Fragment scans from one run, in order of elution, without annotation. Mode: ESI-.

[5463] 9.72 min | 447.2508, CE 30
msms = {279.2332: 100}

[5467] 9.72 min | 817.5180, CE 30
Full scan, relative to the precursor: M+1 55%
msms = {609.3920: 5, 817.5173: 100}

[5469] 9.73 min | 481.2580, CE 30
msms = {253.2194: 100}

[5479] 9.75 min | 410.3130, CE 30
msms = {410.3151: 100}

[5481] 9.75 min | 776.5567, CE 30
msms = {730.5530: 100}

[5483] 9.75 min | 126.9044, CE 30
msms = {126.9048: 100}

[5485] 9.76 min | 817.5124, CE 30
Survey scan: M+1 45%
msms = {558.1785: 3, 817.5176: 100}

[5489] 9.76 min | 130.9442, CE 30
msms = {100.9327: 100}

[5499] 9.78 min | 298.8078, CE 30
msms = {126.9050: 100}

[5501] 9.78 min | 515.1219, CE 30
msms = {179.0349: 100}

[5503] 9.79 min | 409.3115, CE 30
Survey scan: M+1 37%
msms = {409.3121: 100}

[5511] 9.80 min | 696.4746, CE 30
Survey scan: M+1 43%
msms = {152.9953: 81, 279.2309: 100, 280.2360: 83, 416.2288: 65, 696.4748: 45}

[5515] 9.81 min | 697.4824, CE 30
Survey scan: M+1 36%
msms = {581.0938: 100}

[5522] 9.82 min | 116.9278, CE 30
msms = {100.9286: 100}

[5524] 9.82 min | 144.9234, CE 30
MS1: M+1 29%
msms = {100.9336: 100}

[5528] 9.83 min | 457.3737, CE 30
msms = {385.3156: 100, 397.3988: 11, 457.3752: 38}

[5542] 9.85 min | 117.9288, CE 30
msms = {100.9254: 100}

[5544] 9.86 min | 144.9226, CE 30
msms = {100.9330: 100}

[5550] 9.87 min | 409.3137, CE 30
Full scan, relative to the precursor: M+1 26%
msms = {335.2370: 7, 409.3121: 100}

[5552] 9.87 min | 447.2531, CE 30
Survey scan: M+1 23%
msms = {279.2335: 100}

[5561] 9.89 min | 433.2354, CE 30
msms = {152.9959: 100, 217.8848: 30}

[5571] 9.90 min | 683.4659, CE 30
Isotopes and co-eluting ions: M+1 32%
msms = {277.2191: 100}

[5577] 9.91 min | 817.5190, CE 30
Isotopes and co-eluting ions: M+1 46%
msms = {423.7000: 13, 817.5192: 100}

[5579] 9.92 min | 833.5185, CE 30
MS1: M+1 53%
msms = {787.6135: 45, 833.5184: 100}

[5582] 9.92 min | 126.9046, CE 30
msms = {126.9048: 100}

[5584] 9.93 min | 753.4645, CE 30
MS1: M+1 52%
msms = {255.2344: 41, 279.2322: 100, 685.4810: 55}

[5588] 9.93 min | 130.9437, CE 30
msms = {100.9340: 100}

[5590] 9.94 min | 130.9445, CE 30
msms = {100.9324: 100}

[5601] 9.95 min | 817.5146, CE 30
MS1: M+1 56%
msms = {391.2263: 12, 817.5187: 100}

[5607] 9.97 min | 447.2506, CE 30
msms = {279.2325: 100}

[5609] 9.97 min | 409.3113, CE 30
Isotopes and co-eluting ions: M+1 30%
msms = {335.2362: 8, 409.3116: 100}

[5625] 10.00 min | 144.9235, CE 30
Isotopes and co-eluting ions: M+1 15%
msms = {100.9333: 100}

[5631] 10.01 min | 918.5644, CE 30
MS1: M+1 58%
msms = {100.9344: 49, 130.9431: 100}

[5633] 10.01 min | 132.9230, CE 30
msms = {100.9329: 100}

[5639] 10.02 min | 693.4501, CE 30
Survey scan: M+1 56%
msms = {279.2333: 100}

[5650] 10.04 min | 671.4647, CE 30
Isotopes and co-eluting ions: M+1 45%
msms = {255.2319: 100}

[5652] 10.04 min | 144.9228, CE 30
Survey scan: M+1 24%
msms = {100.9331: 100}

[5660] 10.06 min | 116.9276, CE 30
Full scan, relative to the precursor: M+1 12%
msms = {100.9260: 100}

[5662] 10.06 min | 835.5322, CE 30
msms = {569.0556: 9, 835.5307: 100}

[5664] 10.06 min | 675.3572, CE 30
msms = {675.3571: 100}

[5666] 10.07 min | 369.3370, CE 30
msms = {323.3319: 100}

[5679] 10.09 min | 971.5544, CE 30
msms = {174.5708: 45, 538.6636: 23, 971.5508: 100}

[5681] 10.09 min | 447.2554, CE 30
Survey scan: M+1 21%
msms = {279.2325: 100}

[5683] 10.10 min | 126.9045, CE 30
msms = {126.9046: 100}

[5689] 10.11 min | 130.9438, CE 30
msms = {100.9340: 100}

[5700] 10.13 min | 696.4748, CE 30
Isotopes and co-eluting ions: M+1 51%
msms = {152.9959: 24, 279.2332: 100, 433.2377: 48}

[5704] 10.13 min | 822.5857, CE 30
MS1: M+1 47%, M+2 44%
msms = {312.9828: 8, 786.6145: 100}

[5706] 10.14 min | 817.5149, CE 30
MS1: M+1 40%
msms = {817.5114: 100}

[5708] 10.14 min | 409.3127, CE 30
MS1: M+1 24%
msms = {335.2360: 8, 409.3126: 100}

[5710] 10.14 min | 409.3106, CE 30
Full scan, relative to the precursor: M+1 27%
msms = {335.2405: 10, 409.3117: 100}

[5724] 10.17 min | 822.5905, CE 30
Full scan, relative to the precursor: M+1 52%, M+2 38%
msms = {786.6151: 100, 822.5792: 32}

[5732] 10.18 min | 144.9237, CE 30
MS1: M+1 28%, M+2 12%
msms = {100.9327: 100}

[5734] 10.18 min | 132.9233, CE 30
msms = {100.9339: 100}

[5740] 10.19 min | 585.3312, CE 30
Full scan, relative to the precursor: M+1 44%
msms = {159.0840: 100}

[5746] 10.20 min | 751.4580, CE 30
msms = {255.2311: 42, 277.2195: 100, 683.4634: 63}

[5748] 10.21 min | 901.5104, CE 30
msms = {833.5165: 100}

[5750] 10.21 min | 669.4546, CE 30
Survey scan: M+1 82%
msms = {152.9945: 36, 255.2325: 100, 476.2901: 10, 657.9432: 13}

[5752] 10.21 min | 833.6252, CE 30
msms = {152.9947: 26, 241.0122: 74, 255.2329: 100, 279.2344: 48, 382.3341: 35, 391.2277: 80, 415.2298: 37, 553.2800: 87, 787.6112: 87}

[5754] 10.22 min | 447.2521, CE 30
msms = {279.2324: 100}

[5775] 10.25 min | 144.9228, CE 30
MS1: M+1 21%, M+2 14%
msms = {100.9326: 100}

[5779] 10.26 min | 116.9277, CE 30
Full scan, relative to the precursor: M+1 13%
msms = {100.9245: 100}

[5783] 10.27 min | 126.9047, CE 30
msms = {126.9044: 100}

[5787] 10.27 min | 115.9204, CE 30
msms = {106.9018: 100}

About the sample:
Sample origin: Ipomoea batatas
Mass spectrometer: Shimadzu LCMS-9030
This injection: extract: 80% methanol; material: leaves; method: reversed-phase C18, negative mode, Shimadzu LCMS-9030 qTOF; strain: Atacama; number: 3
Dataset: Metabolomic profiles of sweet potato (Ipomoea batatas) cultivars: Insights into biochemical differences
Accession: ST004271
